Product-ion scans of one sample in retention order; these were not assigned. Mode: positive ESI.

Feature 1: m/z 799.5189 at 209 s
strong (>30%): 114.1021 188.0343 205.0623 559.3299 767.4923 768.4963 799.5187
medium (5-30%): 115.1060 154.1015 170.0978 206.0655 241.1768 374.1828 464.2305 496.2605 497.2642 560.3322 769.4984
weak (<5%): 189.0378 207.0599 375.1857

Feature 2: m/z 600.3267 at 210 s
strong (>30%): 140.0842 150.0695 168.0816
medium (5-30%): 70.0334 120.0551 141.0867 151.0730 169.0851 178.0679 186.0937 206.0648 215.1015 223.1294 251.1248 297.1476 325.1443 334.1678 417.2032 423.2310 424.2286 436.2381 438.2510 465.2424 511.7830 526.7890 527.2881 598.3406 600.3234
weak (<5%): 241.1377 243.1001 295.1544 308.1187 313.1305 408.2469 451.2491 464.2287

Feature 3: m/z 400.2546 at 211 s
strong (>30%): 114.1022 170.0974 188.0342
medium (5-30%): 115.1055 138.0682 154.1014 186.1302 189.0372 205.0627 400.2574

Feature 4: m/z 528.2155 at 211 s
strong (>30%): 114.0657 142.0635 170.0764 215.1008 226.1393 227.9863 229.9844 298.1653 308.1503 326.1612 376.7129
medium (5-30%): 86.0673 120.0560 167.0613 171.0795 185.0737 187.1042 220.1169 225.1088 230.9867 243.1000 254.1368 309.1536 328.1939 366.2059 371.7204 373.0679 375.0662 377.2145 385.7194 386.2202 410.2333 421.2376 439.2503 468.2566 512.2831

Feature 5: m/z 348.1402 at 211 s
strong (>30%): 84.0516 130.0625
medium (5-30%): 105.0433 126.0772 131.0643
weak (<5%): 119.0601 145.0797 157.0802

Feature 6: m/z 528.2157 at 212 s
strong (>30%): 114.0655 142.0630 170.0762 215.1009 226.1395 227.9868 229.9841 298.1643 308.1487 376.7134
medium (5-30%): 86.0675 120.0559 143.0667 149.0613 150.0691 167.0631 185.0730 197.1079 216.1012 220.1170 228.9891 243.0965 254.1376 309.1502 326.1616 327.1642 328.1903 366.2057 371.7189 373.0707 377.2140 385.7168 410.2358 468.2577 512.2830 526.3245

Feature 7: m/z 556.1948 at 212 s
strong (>30%): 227.9861 229.9848 386.0329 556.1943
medium (5-30%): 142.0630 197.1070 228.9907 260.1078 273.1103 282.1207 295.1251 304.1310 333.1414 355.1558 369.1535 378.1624 378.6615 387.0328 388.0309 389.0335 488.6508 497.1551 497.6579 507.2207 524.1766 525.1771 525.6713 533.1816 533.6818 534.1816 534.6842 545.2374 546.1902 546.6944 547.1865 547.6904

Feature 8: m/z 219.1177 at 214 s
strong (>30%): 86.0671
medium (5-30%): 73.9922 88.0123 112.0493 130.0623 158.9863 160.9818
weak (<5%): 105.0427 142.9683 156.0383

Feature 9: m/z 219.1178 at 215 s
strong (>30%): 86.0671
medium (5-30%): 73.9939 84.9331 87.0696 91.0226 105.0428 130.0601 131.0602 134.9297 142.9696 156.0391 159.0944 160.9799
weak (<5%): 112.0502 115.9769 119.0602 132.9988 134.9514 145.9591 168.9435 171.0972

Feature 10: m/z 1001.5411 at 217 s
strong (>30%): 168.0820 334.1667 420.1860 447.2552
medium (5-30%): 140.0842 150.0694 215.1016 243.0983 251.1250 295.1531 335.1699 352.1781 356.1894 421.1895 448.2574 533.2741 650.3561 715.3846 733.3936 734.3970 983.5308 984.5349
weak (<5%): 169.0850 689.3653

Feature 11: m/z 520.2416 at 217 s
strong (>30%): 114.1022 150.0695 308.1191 520.2414
medium (5-30%): 140.0834 286.1233 299.1279 309.1217 359.1603 359.6597 373.1576 382.1629 395.1691 408.6754 461.6998 462.2028 470.7075 511.2370 511.7387
weak (<5%): 115.1061 151.0724 168.0811 184.0343 238.0999 350.1540 361.1503 364.1522 379.6725 382.6695 395.6732 452.6963 462.7048 471.2025 502.2304 503.2209 512.2410

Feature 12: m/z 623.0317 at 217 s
strong (>30%): 540.0046 623.0320
medium (5-30%): 331.9450 351.9518 393.9634 413.9699 415.9662 455.9832 475.9895 477.9855 541.0062 558.0154
weak (<5%): 289.9312 457.9776

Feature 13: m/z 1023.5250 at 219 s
strong (>30%): 1023.5240
medium (5-30%): 150.0689 409.2016 420.1861 421.1906 427.2134
weak (<5%): 74.0273 167.0580 168.0814 196.0799 215.1005 243.1050 244.1023 268.1153 269.1219 308.1464 326.1603 336.1828 337.1945 339.1817 354.1948 383.1927 391.1945 410.2061 411.2042 422.1927 467.2793 468.2871 540.2634 846.4123 864.4206 865.4178 1001.5324 1005.5169 1006.5224 1007.5145

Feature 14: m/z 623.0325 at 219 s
strong (>30%): 540.0045 623.0316
medium (5-30%): 331.9436 351.9500 393.9636 413.9706 415.9678 455.9823 475.9893 477.9855 541.0061 558.0157
weak (<5%): 289.9327 353.9471 457.9794

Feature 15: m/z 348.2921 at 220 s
strong (>30%): 128.0937 348.2920
medium (5-30%): 79.0238 81.0402 91.0266 93.0421 95.0578 105.0429 107.0590 109.0748 119.0608 121.0764 126.0781 133.0775 135.0938 147.0952 161.1135 163.1283 280.2258
weak (<5%): 60.0242 69.0388 84.0533 92.0292 97.0389 106.0477 108.0629 129.0961 130.0638 131.0628

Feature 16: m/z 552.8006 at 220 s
strong (>30%): 140.0841 150.0694 168.0814 181.1146 417.2077
medium (5-30%): 70.0342 116.0451 136.0886 141.0873 151.0725 153.1169 169.0853 186.0936 186.1306 192.0848 209.1117 223.1279 241.1410 251.1250 264.1573 274.1311 295.1543 334.1674 352.1776 357.7049 408.2439 415.2372 418.2112 435.2198 436.2392 437.2406 450.2616 450.7617 451.2542 529.2760
weak (<5%): 227.9851

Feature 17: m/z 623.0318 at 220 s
strong (>30%): 477.9861 540.0045 623.0320
medium (5-30%): 331.9445 351.9507 393.9635 413.9716 415.9669 455.9839 475.9913 541.0079 558.0154
weak (<5%): 289.9317 373.9575 457.9767 478.9840 559.0201

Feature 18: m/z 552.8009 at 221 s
strong (>30%): 140.0842 150.0694 168.0818 181.1148 417.2076
medium (5-30%): 70.0339 136.0891 141.0870 151.0727 153.1171 169.0853 186.0941 186.1309 209.1112 223.1283 251.1255 264.1577 274.1314 295.1530 334.1672 352.1785 408.2431 415.2377 418.2115 435.2198 436.2384 437.2417 450.2614 450.7614 451.2529 529.2764
weak (<5%): 116.0456 182.1185 269.1369 292.1540 357.7055

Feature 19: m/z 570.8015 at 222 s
strong (>30%): 140.0842 150.0694 168.0821
medium (5-30%): 70.0339 112.0494 116.0451 120.0564 140.0480 141.0876 151.0731 170.0765 181.1151 186.0940 208.0779 209.1122 215.1010 220.1180 223.1295 243.0988 251.1258 274.1313 295.1537 306.1342 334.1666 408.2057 417.2079 419.2246 436.2407 437.2379 468.2598 468.7619 480.2371 490.2408 490.7433 528.7684 549.7955

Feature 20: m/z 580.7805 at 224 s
strong (>30%): 488.2256 488.7274 580.7808
medium (5-30%): 140.0845 150.0697 168.0822 274.1322 429.6848 479.2198 489.2285

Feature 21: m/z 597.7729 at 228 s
strong (>30%): 505.2184 505.7200 597.7732
medium (5-30%): 150.0697 308.1178 446.6770 496.2128 506.2215
weak (<5%): 447.1789 496.7148 506.7218

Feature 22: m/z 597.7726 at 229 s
strong (>30%): 505.2187 505.7204 597.7734
medium (5-30%): 150.0697 308.1183 446.6776 496.2132 506.2212
weak (<5%): 506.7220

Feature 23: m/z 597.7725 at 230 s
strong (>30%): 505.2187 505.7201 597.7737
medium (5-30%): 150.0697 308.1181 446.6772 496.2131 506.2214
weak (<5%): 447.1790 496.7155 506.7225

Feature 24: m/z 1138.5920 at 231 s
strong (>30%): 140.0843 168.0821 243.0986 308.1501 334.1670 420.1869 436.2396 602.3187 1138.5898
medium (5-30%): 150.0696 169.0852 187.1043 215.1020 223.1284 241.1404 244.1018 251.1253 295.1542 309.1534 326.1419 335.1701 408.2433 417.2082 421.1896 437.2429 438.2473 467.2467 503.2257 504.2305 580.3334 581.3376 603.3216 733.3948 896.4831 953.4874 1117.6104

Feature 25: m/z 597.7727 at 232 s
strong (>30%): 505.2184 505.7202 597.7732
medium (5-30%): 150.0695 308.1179 446.6767 496.2136 506.2210
weak (<5%): 447.1797 496.7138 506.7232

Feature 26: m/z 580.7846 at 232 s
strong (>30%): 140.0843 150.0695 168.0817 215.1012 417.2086
medium (5-30%): 70.0337 120.0560 141.0874 151.0728 169.0850 170.0766 186.0937 187.1035 216.1035 220.1180 223.1281 243.0990 251.1255 295.1541 298.1452 308.1185 334.1666 352.1781 408.2438 418.2105 420.1876 432.2305 435.2184 436.2382 437.2431 451.2507 467.2523 467.7557 481.2509 488.2255 488.7251

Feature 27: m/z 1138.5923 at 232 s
strong (>30%): 168.0818 334.1667 420.1868 436.2392 602.3184
medium (5-30%): 140.0844 150.0695 169.0854 215.1017 223.1283 241.1399 243.0988 251.1252 308.1499 335.1693 408.2437 417.2075 421.1887 437.2420 467.2461 503.2252 519.2798 580.3326 603.3224 1138.5928
weak (<5%): 309.1548 409.2465 581.3384 1021.5079 1118.6194

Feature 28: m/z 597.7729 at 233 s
strong (>30%): 505.2179 505.7196 597.7727
medium (5-30%): 150.0696 308.1176 446.6764 447.1785 496.2125 496.7132 506.2212
weak (<5%): 344.1361 506.7223

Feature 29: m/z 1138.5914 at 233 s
strong (>30%): 140.0842 168.0817 334.1667 420.1858 436.2391 602.3183
medium (5-30%): 150.0695 169.0855 215.1012 223.1286 241.1402 243.0984 251.1252 308.1502 335.1707 408.2430 417.2075 421.1878 437.2413 519.2775 580.3335 603.3232 1118.6205 1138.5864
weak (<5%): 309.1523 386.2002 438.2453 467.2457 503.2274 581.3339

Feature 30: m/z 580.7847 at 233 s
strong (>30%): 140.0840 150.0695 168.0820 215.1017 417.2074
medium (5-30%): 70.0335 120.0558 141.0870 151.0729 169.0855 170.0776 186.0943 187.1040 216.1039 220.1169 223.1287 243.0981 251.1247 295.1545 298.1450 308.1184 334.1667 352.1790 408.2419 418.2107 420.1852 432.2313 435.2195 436.2382 437.2411 451.2508 467.2545 481.2516 488.2257 488.7256 580.7814

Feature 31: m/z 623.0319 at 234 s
strong (>30%): 540.0043 623.0322
medium (5-30%): 331.9433 351.9512 393.9634 413.9708 415.9673 455.9836 475.9906 477.9856 541.0065 558.0160
weak (<5%): 289.9328 373.9564 457.9794

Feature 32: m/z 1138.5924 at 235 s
strong (>30%): 140.0847 168.0815 334.1667 386.2017 420.1867 436.2395 602.3185
medium (5-30%): 150.0691 169.0854 209.1110 215.1020 223.1284 241.1401 243.0974 251.1256 308.1494 335.1686 387.2048 408.2431 417.2073 421.1897 437.2415 469.2395 503.2239 580.3336 603.3196 1118.6211 1119.6223 1120.6248 1136.6260 1138.5968
weak (<5%): 244.1031 418.2110 431.8448 438.2455 1117.6027

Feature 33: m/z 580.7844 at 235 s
strong (>30%): 140.0840 150.0697 168.0819 215.1007 417.2079
medium (5-30%): 70.0329 120.0555 141.0872 151.0733 169.0843 170.0762 186.0932 187.1034 216.1045 220.1160 223.1274 241.1394 243.0991 251.1254 295.1546 308.1160 334.1674 352.1790 408.2396 418.2104 420.1858 432.2311 435.2200 436.2384 437.2423 467.2502 488.2265 488.7272 578.3061 578.3932 580.7791

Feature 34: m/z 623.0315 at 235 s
strong (>30%): 540.0042 623.0320
medium (5-30%): 331.9438 351.9534 393.9641 413.9720 415.9664 455.9843 475.9897 477.9864 541.0068 558.0157
weak (<5%): 289.9305 457.9803

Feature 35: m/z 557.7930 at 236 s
strong (>30%): 142.0637 150.0697 170.0768 170.0968
medium (5-30%): 114.0655 120.0559 140.0842 142.0998 151.0730 168.0820 181.1152 197.1119 215.1017 220.1176 225.1460 243.0992 243.1569 250.1051 268.1162 295.1544 298.1445 308.1181 308.1472 321.1457 361.6913 375.7034 391.1909 409.2021 412.2379 417.2089 419.2241 420.2279 425.2340 436.2388 437.2337 455.2540

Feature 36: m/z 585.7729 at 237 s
strong (>30%): 150.0696 506.2261 506.7274 585.7728
medium (5-30%): 140.0844 168.0818 308.1169 345.1429 447.6855 448.1859 492.2104 492.7126 495.2342 495.7348 497.2221 497.7208 507.2280 507.7290
weak (<5%): 393.1461 456.6916 496.2395

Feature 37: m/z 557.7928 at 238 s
strong (>30%): 142.0994 150.0695 170.0768 170.0969 391.1916
medium (5-30%): 114.0648 120.0557 140.0843 142.0637 151.0722 167.0611 168.0812 171.1006 181.1150 197.1110 215.1015 215.1204 220.1173 243.0985 250.1050 253.1392 268.1151 295.1533 298.1451 308.1186 308.1488 321.1461 326.1423 361.6901 409.2014 412.2398 419.2200 420.2296 425.2354 455.2523 508.2742

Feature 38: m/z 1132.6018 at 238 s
strong (>30%): 243.0984 420.1860 1114.5894
medium (5-30%): 150.0698 187.1047 197.1101 215.1028 215.1203 244.1022 295.1526 308.1498 326.1413 386.2001 391.1898 409.2013 412.2390 421.1902 436.2393 503.2272 578.3171 872.4817 1115.5914 1116.5968
weak (<5%): 120.0555 168.0815 336.1814 413.2435 419.2239 579.3192 580.3321 597.7693 1118.6143

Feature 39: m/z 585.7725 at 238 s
strong (>30%): 140.0844 150.0695 168.0822 506.2256 506.7284
medium (5-30%): 70.0342 104.0796 120.0536 132.0783 170.0765 184.0334 186.0943 187.1043 215.1006 223.1275 243.0988 251.1248 308.1177 334.1666 400.2590 417.2072 436.2391 447.6861 448.1895 492.2138 495.2336 495.7336 496.2419 497.2201 497.7243 507.2265 507.7267 508.2224 585.7727
weak (<5%): 169.0834 393.1491

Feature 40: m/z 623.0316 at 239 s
strong (>30%): 540.0042 623.0323
medium (5-30%): 331.9438 351.9522 393.9644 413.9710 415.9666 455.9829 457.9803 475.9905 477.9865 541.0087 558.0170
weak (<5%): 269.9246 289.9328 373.9562

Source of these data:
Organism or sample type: Cyanobacteria
Acquired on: maXis
This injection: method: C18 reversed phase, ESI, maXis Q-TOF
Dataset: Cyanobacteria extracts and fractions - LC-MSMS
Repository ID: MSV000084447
